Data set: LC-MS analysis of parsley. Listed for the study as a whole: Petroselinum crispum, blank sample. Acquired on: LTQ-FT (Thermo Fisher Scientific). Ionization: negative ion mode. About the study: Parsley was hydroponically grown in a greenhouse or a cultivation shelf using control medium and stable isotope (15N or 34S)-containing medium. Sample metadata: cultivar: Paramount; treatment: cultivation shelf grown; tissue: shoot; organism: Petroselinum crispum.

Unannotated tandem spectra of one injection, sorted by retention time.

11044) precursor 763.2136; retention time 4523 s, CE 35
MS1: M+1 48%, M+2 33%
745.5022 149
719.9879 370
703.2012 101
701.4268 162
677.3531 157
651.4401 162
636.4079 103
629.5298 95
613.6727 342
589.5116 158
569.5460 999
441.2108 170
345.4206 149
293.1885 172

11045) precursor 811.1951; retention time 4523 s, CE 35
792.4398 31
765.3206 999
764.4744 36
748.7498 27
747.1848 30
703.2269 33

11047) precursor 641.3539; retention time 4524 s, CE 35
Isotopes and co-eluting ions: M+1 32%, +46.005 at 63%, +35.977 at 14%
623.4993 999
597.3464 40
594.7910 24
447.3300 25
211.1813 22

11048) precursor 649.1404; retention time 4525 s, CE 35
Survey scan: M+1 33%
641.1580 394
631.6442 183
630.9990 355
611.4766 285
605.1761 999
602.3082 200
591.5412 115
589.3135 123
577.3644 391
453.8076 489
393.4488 264
355.2457 211
336.1426 219
286.9932 112

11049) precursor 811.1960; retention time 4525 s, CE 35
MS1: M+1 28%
765.3314 999
764.7199 81
727.3560 23
480.6651 24

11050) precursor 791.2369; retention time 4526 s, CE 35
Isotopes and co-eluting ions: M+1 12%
773.5782 999
772.6071 532
759.6004 612
747.2633 674
744.2994 377
728.3715 716
619.2250 908
553.2890 416
461.4963 575
459.2526 314
458.2310 326
455.9609 313
446.9196 752
409.0311 439

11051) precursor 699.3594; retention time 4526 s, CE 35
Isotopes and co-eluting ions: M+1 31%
685.1071 238
661.1020 78
657.4649 82
655.4538 201
653.8445 144
653.1819 999
635.2823 354
621.2431 253
609.6911 149
553.4102 93
545.3193 98
523.6192 187
469.1578 71
413.9274 178

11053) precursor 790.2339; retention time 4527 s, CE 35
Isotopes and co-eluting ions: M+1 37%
773.3740 999
768.8990 162
747.1589 155
744.8853 192
731.8897 163
728.2704 426
723.3757 194
715.3620 398
533.2983 155
491.4307 169
471.4260 153
460.4701 146
448.3067 189
418.0549 249

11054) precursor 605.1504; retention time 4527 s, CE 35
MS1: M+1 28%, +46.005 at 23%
563.1779 599
545.2623 366
507.4830 27
473.2638 344
443.1725 41
412.8150 22
311.1837 46
269.0846 999
268.0633 22

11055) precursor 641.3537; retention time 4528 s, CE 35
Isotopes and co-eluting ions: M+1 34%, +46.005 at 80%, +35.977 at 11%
624.5338 999
623.8652 110
610.3542 35
598.3221 31
596.0377 28
448.3450 43
441.4523 24
430.2209 46
388.3052 63
212.1797 52

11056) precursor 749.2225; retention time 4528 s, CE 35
734.2537 468
730.9906 471
705.4473 688
703.6330 207
702.8064 250
690.7606 232
555.2929 269
525.2369 999
515.2733 491
481.3192 228
466.4518 165
408.0674 212
393.3322 353
363.1869 559

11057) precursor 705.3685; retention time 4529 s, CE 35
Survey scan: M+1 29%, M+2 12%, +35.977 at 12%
686.4582 569
672.6230 422
670.9767 425
669.4147 307
667.5507 376
661.3821 999
659.4109 396
583.9753 297
581.4301 507
543.1937 490
480.5435 823
447.5340 645
415.9180 913
201.1673 853

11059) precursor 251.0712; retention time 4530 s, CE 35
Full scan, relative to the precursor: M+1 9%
235.0247 252
233.2812 466
223.8983 311
223.0681 999
209.1240 362
207.9730 137
207.1626 726
206.1352 223
195.1937 185
193.0574 133
178.9851 160
149.0645 196
146.0341 64
131.0184 100

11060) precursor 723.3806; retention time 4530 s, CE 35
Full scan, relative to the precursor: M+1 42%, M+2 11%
705.2271 58
690.9003 63
690.0748 57
679.2143 154
677.2055 999
640.4142 42
639.5974 122
594.4609 64
581.3812 45
422.8539 58
397.0358 133
334.9807 54
292.8575 54
291.2605 59

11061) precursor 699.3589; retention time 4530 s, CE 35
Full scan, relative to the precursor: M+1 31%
689.7134 119
681.4720 100
671.4063 43
663.0728 48
655.3750 158
653.1313 999
644.9670 59
641.3588 45
639.1105 28
635.4207 76
611.4134 33
555.6270 30
503.3168 49
252.8159 27

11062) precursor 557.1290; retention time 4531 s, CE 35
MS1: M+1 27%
525.3011 25
515.0633 21
513.1847 999
511.2103 33
497.1425 22
494.4693 23
471.2199 69
453.9733 22
431.4359 44
399.1262 23

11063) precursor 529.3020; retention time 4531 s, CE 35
514.2293 327
511.7007 999
499.1805 249
485.3425 618
482.7153 210
479.2521 353
460.1743 513
442.9799 332
441.1459 199
343.1533 225
292.9846 411
226.8588 128
222.9837 162
207.0522 395

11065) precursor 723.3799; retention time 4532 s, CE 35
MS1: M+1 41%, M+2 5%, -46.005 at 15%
705.6080 22
704.7448 23
677.9254 36
677.1804 999
660.0312 29
653.0346 23
635.6108 27
594.5883 28
533.2127 21
415.3984 24
397.2657 74

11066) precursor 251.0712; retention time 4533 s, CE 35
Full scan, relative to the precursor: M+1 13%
233.1770 779
224.2129 161
223.1729 602
209.2584 602
208.1088 450
207.1647 999
205.9076 212
195.0780 114
193.1092 107
189.0005 62
188.1074 133
181.1043 170
180.1577 386
169.0543 70

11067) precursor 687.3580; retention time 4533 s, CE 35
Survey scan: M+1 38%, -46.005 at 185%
668.8377 615
660.0016 444
651.6157 380
643.2966 757
640.8215 999
629.1899 324
594.0126 644
588.3932 348
587.3088 347
585.4266 489
541.4931 307
434.8292 419
332.1945 310
281.2807 365

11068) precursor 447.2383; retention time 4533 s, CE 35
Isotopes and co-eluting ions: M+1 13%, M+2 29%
301.3319 999
283.3405 106
145.0438 176

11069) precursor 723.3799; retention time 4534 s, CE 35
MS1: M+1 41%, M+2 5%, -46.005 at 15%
705.5261 81
696.5717 42
692.1510 66
688.4498 79
678.3675 999
677.5010 455
664.5455 290
661.3879 36
618.6382 40
613.2883 127
541.2924 56
406.0966 36
397.4062 134
303.1596 35

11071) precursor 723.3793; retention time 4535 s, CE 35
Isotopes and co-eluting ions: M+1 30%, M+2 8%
707.5862 33
706.4181 37
678.3069 999
677.1752 496
664.4288 460
619.0906 36
581.0641 57
477.5465 35
421.8250 34
415.2850 38
406.9441 44
398.0845 183
397.1945 156
305.0785 29

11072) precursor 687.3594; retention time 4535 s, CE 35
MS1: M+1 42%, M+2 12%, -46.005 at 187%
668.8008 999
659.4543 749
643.5676 503
641.4152 289
626.2171 839
611.1368 290
587.2952 280
586.5131 500
451.2833 673
433.3041 284
343.0839 602
309.1397 531
277.3218 392
275.1969 430

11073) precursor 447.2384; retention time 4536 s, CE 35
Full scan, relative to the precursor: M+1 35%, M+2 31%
429.3915 22
301.2605 999
283.2790 72
144.9410 125

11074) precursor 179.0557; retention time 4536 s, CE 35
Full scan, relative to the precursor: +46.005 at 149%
164.0754 659
161.0146 999
149.1010 72
143.0891 231
141.0720 59
134.9474 145
131.0985 109
125.0405 49
119.0253 207
117.0115 197
105.1387 35
90.9865 49
84.9897 79

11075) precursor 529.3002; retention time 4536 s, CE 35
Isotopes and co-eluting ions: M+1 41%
512.1255 329
511.2220 944
499.2411 375
494.3678 468
485.5168 999
484.5657 311
483.2512 297
464.8643 372
456.5284 194
449.2630 347
393.2499 249
343.3110 564
285.3581 201
207.1712 980

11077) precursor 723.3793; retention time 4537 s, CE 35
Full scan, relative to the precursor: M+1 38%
706.8648 79
679.1994 999
678.3995 537
677.6032 231
672.0562 58
665.5051 219
664.5109 950
531.1694 42
505.4222 60
497.3912 50
399.1660 51
398.3065 59
397.2155 125
349.2763 66

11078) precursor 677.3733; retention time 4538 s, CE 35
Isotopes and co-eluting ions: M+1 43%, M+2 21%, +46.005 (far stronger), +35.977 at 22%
659.5142 23
640.7835 36
623.5377 237
447.3442 44
415.2173 261
397.2478 999
305.1689 33
287.1657 26
279.0725 25
235.0999 71

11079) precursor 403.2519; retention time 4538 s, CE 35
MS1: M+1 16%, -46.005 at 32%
397.2100 49
385.3981 105
384.6584 229
383.1487 50
366.9294 56
359.2283 99
357.1975 999
344.7147 45
339.2776 721
333.3175 32
329.1189 25
327.2093 81
319.0657 26
242.9218 30
